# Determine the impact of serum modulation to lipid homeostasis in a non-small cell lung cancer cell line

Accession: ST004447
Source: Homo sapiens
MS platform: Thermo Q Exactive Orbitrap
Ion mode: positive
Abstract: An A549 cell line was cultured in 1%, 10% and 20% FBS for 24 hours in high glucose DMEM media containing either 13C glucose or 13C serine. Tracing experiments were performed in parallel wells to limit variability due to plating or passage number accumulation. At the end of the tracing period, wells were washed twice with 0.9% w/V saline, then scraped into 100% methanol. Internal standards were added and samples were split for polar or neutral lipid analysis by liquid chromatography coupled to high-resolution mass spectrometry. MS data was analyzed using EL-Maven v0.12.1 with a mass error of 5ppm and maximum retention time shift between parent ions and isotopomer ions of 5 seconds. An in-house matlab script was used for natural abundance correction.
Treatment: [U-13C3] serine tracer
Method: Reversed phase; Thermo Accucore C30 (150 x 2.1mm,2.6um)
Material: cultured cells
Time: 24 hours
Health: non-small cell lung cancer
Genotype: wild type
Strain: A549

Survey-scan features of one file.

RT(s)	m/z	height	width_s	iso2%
1249	652.624	1.3e5	7	58
1249	822.827	1.1e5	15	-
1249	674.644	1.6e5	8	-
1249	632.636	1.5e5	5	83
1249	880.672	1.0e5	10	-
1250	802.634	3.4e5	16	-
1250	634.614	9.3e4	6	-
1250	503.493	2.9e5	26	-
1252	830.710	1.5e5	4	-
1252	762.600	1.5e5	16	-
1253	803.637	2.4e5	17	-
1253	863.697	2.3e5	13	57
1253	522.560	1.6e5	5	-
1253	636.629	9.6e4	4	-
1254	805.708	2.1e5	10	-
1254	804.701	1.5e5	10	-
1255	417.228	7.5e5	70	-
1255	776.653	4.0e5	11	-
1255	853.686	3.4e5	13	-
1255	814.688	2.9e5	14	-
1255	892.677	2.8e5	11	-
1255	876.684	1.4e5	23	-
1255	946.725	1.2e5	13	-
1255	847.676	1.1e5	10	-
1255	907.674	1.1e5	16	-
1255	905.668	1.1e5	8	-
1255	854.654	7.3e5	6	-
1255	853.652	4.6e5	7	-
1255	620.576	1.7e5	6	-
1255	762.591	1.7e5	14	-
1255	876.635	9.3e4	4	-
1256	852.647	5.2e5	7	-
1256	866.661	2.3e5	11	-
1256	652.651	1.9e5	5	-
1256	896.645	1.7e5	10	-
1256	938.837	1.5e5	6	-
1256	922.660	1.4e5	12	-
1256	830.657	1.2e5	13	-
1256	397.237	9.9e4	127	-
1256	852.683	7.4e5	11	-
1256	992.280	3.8e5	5	-
1256	1068.348	2.7e5	6	88
1256	878.699	2.4e5	13	-
1256	854.691	1.2e5	12	-
1256	851.251	9.6e4	19	-
1257	630.618	8.0e5	6	33
1257	670.610	7.9e5	6	40
1257	893.679	1.7e5	11	-
1257	906.672	1.2e5	13	-
1257	355.368	1.1e5	240	-
1257	856.658	1.0e5	5	-
1257	919.695	1.0e5	14	-
1257	989.783	5.8e5	5	-
1257	895.640	2.0e5	12	-
1257	1244.359	9.6e4	3	77
1258	654.602	1.2e5	10	-
1258	923.662	9.5e4	13	-
1259	818.664	4.3e5	19	-
1259	989.282	2.9e5	5	-
1259	778.801	2.3e5	8	-
1259	867.664	1.7e5	9	-
1259	628.586	1.6e5	7	-
1259	839.185	1.6e5	8	-
1259	838.183	1.1e5	9	-
1259	482.153	9.5e4	146	-
1259	804.640	3.8e5	16	-
1259	637.624	1.9e5	5	-
1259	789.682	1.2e5	10	-
1260	897.646	1.5e5	12	-
1260	235.119	1.3e5	241	-
1260	638.627	1.3e5	9	-
1260	556.297	9.3e4	138	-
1261	509.475	7.0e5	119	-
1261	768.671	4.8e5	9	-
1261	533.541	4.7e5	27	-
1261	526.501	3.1e5	87	-
1261	662.644	1.9e5	5	107
1261	794.687	1.0e5	9	-
1262	570.544	1.0e5	5	-
1263	624.629	2.0e5	7	60
1263	685.435	1.1e5	82	-
1263	822.673	3.6e5	22	-
1263	661.538	1.2e5	8	-
1263	1263.337	9.4e4	4	-
1264	894.695	5.5e5	15	-
1266	1026.291	2.4e5	6	-
1267	895.698	2.6e5	16	-
1267	748.790	2.5e5	9	-
1267	826.713	1.3e5	5	82
1267	534.544	1.9e5	26	-
1268	650.635	7.6e5	5	-
1268	688.621	4.6e5	5	107
1268	561.486	2.2e5	7	-
1268	621.628	1.9e5	7	-
1269	556.530	7.8e5	6	-
1269	638.636	4.5e5	5	-
1269	786.635	1.1e5	9	-
1269	618.618	2.7e5	8	47
1269	283.263	2.1e5	8	-
1269	248.059	1.3e5	539	-
1270	636.629	6.4e5	6	-
1270	658.610	2.4e5	6	72
1271	1142.367	1.5e5	6	108
1271	817.656	2.6e5	8	-
1271	527.504	1.1e5	162	-
1273	812.698	4.7e5	7	-
1273	369.351	1.1e5	15	-
1273	880.712	9.6e4	7	-
1274	856.723	2.8e5	6	66
1274	820.726	2.6e5	13	-
1274	1063.301	2.2e5	5	-
1275	517.509	2.2e5	25	-
1275	879.708	9.3e4	5	-
1276	859.731	9.7e4	8	-
1276	634.650	2.0e5	6	-
1276	880.759	9.4e4	6	-
1277	694.634	2.9e5	8	-
1277	689.569	1.5e5	6	-
1277	662.645	1.1e5	4	-
1277	934.880	9.5e4	5	-
1277	864.873	9.2e4	14	-
1278	684.614	6.7e5	10	8
1278	607.567	6.3e5	5	-
1278	884.710	2.3e5	20	-
1278	587.585	2.0e5	5	-
1278	551.483	1.1e5	165	-
1278	668.619	6.5e5	8	-
1278	341.305	3.4e5	7	-
1278	663.532	1.1e5	5	-
1279	673.574	2.4e5	8	-
1279	856.679	1.8e5	8	-
1279	660.655	1.3e5	5	-
1279	658.650	1.2e5	8	-
1279	572.523	1.1e5	23	-
1280	583.566	8.2e5	6	-
1280	605.548	5.7e5	6	-
1280	678.667	4.7e5	6	13
1280	676.660	3.7e5	6	-
1280	600.593	3.6e5	6	-
1280	677.664	2.8e5	6	-
1280	565.557	2.0e5	5	-
1280	523.490	1.3e5	91	-
1280	541.291	1.1e5	136	-
1280	369.336	1.1e5	6	-
1280	699.645	9.7e4	11	-
1280	313.274	2.6e5	6	-
1281	700.648	1.6e5	6	-
1281	608.635	1.7e5	6	-
1281	1104.310	1.4e5	8	-
1282	831.722	4.1e5	18	-
1282	885.714	1.5e5	20	-
1282	511.490	1.0e5	174	-
1282	575.550	9.7e4	15	-
1283	1100.812	3.8e5	5	-
1283	1100.311	1.7e5	6	-
1283	1217.387	1.4e5	6	65
1283	854.699	1.2e5	22	-
1283	720.649	9.6e4	11	-
1283	1104.808	9.2e4	5	-
1284	840.728	1.6e5	6	104
1284	1216.385	1.2e5	5	-
1284	829.716	6.4e5	17	-
1285	832.725	1.7e5	18	-
1285	788.895	1.1e5	3	-
1286	698.643	1.2e5	12	-
1287	832.670	8.0e5	7	11
1287	830.664	6.1e5	7	-
1287	858.694	2.3e5	25	-
1287	688.599	1.3e5	5	-
1287	690.607	1.5e5	5	-
1287	1324.268	1.3e5	5	78
1287	616.630	1.3e5	5	-
1287	617.634	9.2e4	6	-
1288	854.652	1.3e5	7	-
1288	820.847	1.5e5	9	-
1288	614.624	1.2e5	4	-
1288	689.603	1.0e5	4	-
1288	852.644	9.2e4	9	-
1291	1137.319	2.0e5	5	-
1292	737.572	2.0e5	6	-
1292	880.678	1.2e5	6	96
1293	605.598	2.6e5	19	-
1293	702.593	2.4e5	6	-
1293	744.653	4.9e5	7	14
1293	716.621	2.5e5	6	-
1293	591.564	1.2e5	82	-
1293	800.715	1.2e5	5	-
1294	737.551	4.6e5	6	-
1294	554.550	1.3e5	10	-
1294	1290.403	1.1e5	7	-
1295	676.661	1.5e5	6	-
1297	839.695	9.6e4	9	-
1297	801.658	1.0e5	8	-
1298	796.702	4.4e5	8	-
1298	1174.326	1.5e5	5	-
1298	337.075	9.7e4	113	-
1298	790.837	2.1e5	9	-
1300	654.667	4.3e5	5	-
1300	653.665	2.0e5	5	-
1301	652.662	2.5e5	5	-
1302	554.533	3.0e5	99	-
1302	1390.973	1.4e5	13	-
1303	537.506	5.6e5	86	-
1303	505.496	1.4e5	18	-
1305	843.731	5.1e5	25	-
1305	531.525	2.1e5	23	-
1305	846.740	1.4e5	15	-
1305	1211.339	1.2e5	6	-
1305	831.702	1.1e5	24	-
1305	865.711	9.7e4	22	-
1305	538.509	1.8e5	84	-
1306	664.660	3.5e5	6	-
1306	648.655	1.4e5	5	-
1307	845.738	3.8e5	17	-
1307	666.668	3.7e5	5	-
1307	688.649	1.4e5	5	-
1307	1365.425	1.1e5	6	77
1307	646.649	1.1e5	5	-
1307	686.641	9.9e4	6	-
1308	830.699	2.4e5	23	-
1308	804.684	9.4e4	26	-
1309	561.573	2.8e5	30	-
1309	848.701	9.2e4	26	-
1310	722.666	5.0e5	9	13
1311	696.650	5.6e5	6	-
1311	589.517	4.0e5	7	-
1311	311.294	2.1e5	7	-
1311	283.263	1.8e5	8	-
1311	727.620	1.8e5	8	-
1311	702.609	1.1e5	9	-
1312	1042.785	1.4e5	6	56
1312	1248.849	2.7e5	6	-
1312	874.717	2.7e5	30	-
1312	948.741	9.6e4	30	-
1314	945.692	1.2e5	6	-
1314	923.729	2.8e5	19	-
1314	1248.347	1.3e5	5	-
1314	562.577	1.2e5	28	-
1314	1252.847	1.2e5	5	-
1315	712.645	7.8e5	8	10
1315	846.695	6.5e5	23	-
1315	971.709	1.9e5	7	26
1315	369.351	1.5e5	15	-
1315	717.600	1.3e5	7	-
1316	922.726	4.6e5	20	-
1317	890.723	1.5e5	11	-
1318	670.634	2.1e5	8	-
1319	887.688	5.6e5	5	22
1319	611.598	1.0e5	24	-
1319	862.894	1.0e5	19	-
1319	636.665	3.9e5	6	-
1319	1285.857	2.4e5	5	-
1320	992.770	5.8e5	6	29
1320	903.662	1.3e5	6	-
1321	1289.854	9.9e4	6	-
1321	842.724	3.7e5	5	-
1322	858.694	2.0e5	8	88
1322	600.557	1.3e5	19	-
1324	1019.789	1.1e5	8	-
1325	678.676	4.0e5	6	-
1325	912.741	9.5e4	24	-
1325	680.682	5.5e5	6	-
1325	662.672	1.7e5	5	-
1325	702.664	1.5e5	6	-
1325	700.657	1.2e5	6	-
1325	660.665	1.2e5	6	-
1326	1018.785	1.5e5	8	-
1326	916.739	4.3e5	7	-
1327	1323.866	4.7e5	6	-
1328	545.540	1.4e5	23	-
1328	1322.367	9.6e4	4	-
1329	947.710	1.4e5	7	-
1331	486.456	6.8e5	5	-
1331	500.472	5.7e5	5	-
1331	778.636	5.3e5	6	-
1331	730.686	3.3e5	5	-
1331	752.621	2.7e5	5	-
1331	973.726	1.7e5	15	-
1331	522.561	1.3e5	5	-
1331	483.459	1.0e5	189	-
1331	756.701	5.9e5	6	-
1331	785.738	4.1e5	6	-
1331	871.678	2.6e5	9	-
1331	980.769	2.5e5	6	27
1331	832.884	1.6e5	9	-
1331	453.238	9.2e4	16	-
1332	845.662	1.4e5	5	-
1333	872.682	1.4e5	7	-
1333	954.753	9.6e4	5	-
1333	895.750	9.3e4	13	-
1333	886.726	1.7e5	34	-
1333	1363.874	1.1e5	6	-
1333	1070.817	9.8e4	7	59
1333	913.668	9.4e4	11	-
1335	844.738	3.0e5	6	-
1336	1044.801	1.4e5	9	-
1336	897.694	2.3e5	12	-
1337	633.629	1.5e5	23	-
1337	974.728	1.2e5	15	-
1337	887.730	1.0e5	26	-
1338	971.776	2.2e5	14	-
1338	768.707	2.1e5	11	-
1338	724.717	1.0e5	8	-
1339	742.693	1.6e5	5	-
1339	947.709	9.9e4	6	-
1340	923.708	1.4e5	13	-
1342	1020.801	3.6e5	12	-
1342	1396.885	1.1e5	7	-
1343	582.563	2.5e5	170	-
1343	1022.806	1.3e5	11	-
1343	533.528	1.2e5	29	-
1345	982.785	2.6e5	14	32
1345	566.541	1.3e5	165	-
1345	847.677	1.0e5	9	-
1346	956.769	1.9e5	11	-
1346	842.723	8.2e5	8	-
1347	874.697	1.0e5	16	-
1347	565.538	3.3e5	161	-
1347	755.652	1.4e5	6	-
1347	304.248	9.3e4	202	-
1348	750.697	4.8e5	7	12
1349	1047.820	1.5e5	8	-
1349	745.707	3.9e5	6	-
1349	1015.714	2.5e5	6	-
1350	999.740	6.6e5	6	-
1350	880.739	5.1e5	8	-
1350	906.755	5.7e5	11	-
1350	1046.816	2.2e5	8	-
1350	854.722	1.7e5	6	-
1350	911.710	9.2e4	7	-
1351	973.725	7.6e5	5	-
1351	926.757	1.6e5	28	-
1352	766.691	8.5e5	9	-
1352	989.699	2.6e5	6	-
1352	947.779	1.5e5	7	-
1352	771.646	1.1e5	10	-
1352	924.713	9.6e4	5	-
1353	797.663	1.7e5	12	-
1353	617.547	1.6e5	7	-
1354	745.631	1.7e5	8	-
1354	823.678	1.3e5	28	-
1354	1008.801	1.3e5	8	-
1354	871.743	1.1e5	10	-
1354	818.723	8.6e5	27	-
1354	311.294	2.3e5	6	-
1354	733.555	9.5e4	10	-
1355	933.772	2.0e5	15	-
1355	794.714	1.6e5	12	-
1356	628.374	9.3e4	6	-
1357	724.681	5.9e5	8	14
1357	729.636	1.7e5	9	-
1357	873.692	1.7e5	18	-
1357	559.557	1.4e5	23	-
1357	1072.833	1.0e5	9	-
1358	703.620	1.7e5	8	-
1358	425.398	1.2e5	5	-
1359	698.665	5.0e5	7	-
1359	866.780	1.2e5	10	-
1363	1314.314	9.4e4	72	-
1363	1001.755	6.9e5	6	30
1363	874.931	1.3e5	14	-
1363	965.697	1.3e5	5	-
1363	365.105	1.1e5	146	-
1363	630.622	9.2e4	56	-
1364	949.724	3.8e5	6	-
1364	932.770	2.8e5	15	-
1364	589.602	2.1e5	30	-
1364	357.146	1.0e5	74	-
1364	958.785	3.2e5	17	-
1364	1017.729	2.7e5	6	-
1365	991.714	3.5e5	6	-
1365	857.741	1.4e5	10	-
1365	960.791	1.0e5	15	-
1366	804.488	9.3e4	39	-
1366	806.667	5.7e5	6	19
1366	813.769	4.2e5	6	-
1366	760.462	9.2e4	22	-
1367	874.725	7.5e5	27	-
1367	500.471	3.5e5	5	-
1367	856.738	2.3e5	12	-
1367	530.311	9.2e4	146	-
1368	549.487	2.3e5	9	-
1368	630.332	1.4e5	135	-
1368	876.733	1.4e5	19	-
1368	909.750	1.4e5	3	-
1369	915.682	7.2e5	9	26
1369	941.698	5.0e5	13	30
1369	780.707	3.4e5	11	-
1369	889.666	2.9e5	6	-
1370	754.691	2.7e5	10	-
1370	901.646	1.9e5	6	-
1370	908.747	1.4e5	5	-
1370	848.515	1.0e5	31	-
1370	425.311	9.7e4	92	-
1370	807.726	2.8e5	13	-
1371	984.800	3.5e5	11	34
1371	982.783	1.4e5	5	-
1371	787.603	9.3e4	7	-
1371	481.157	1.2e5	242	-
1371	903.747	9.1e4	6	-
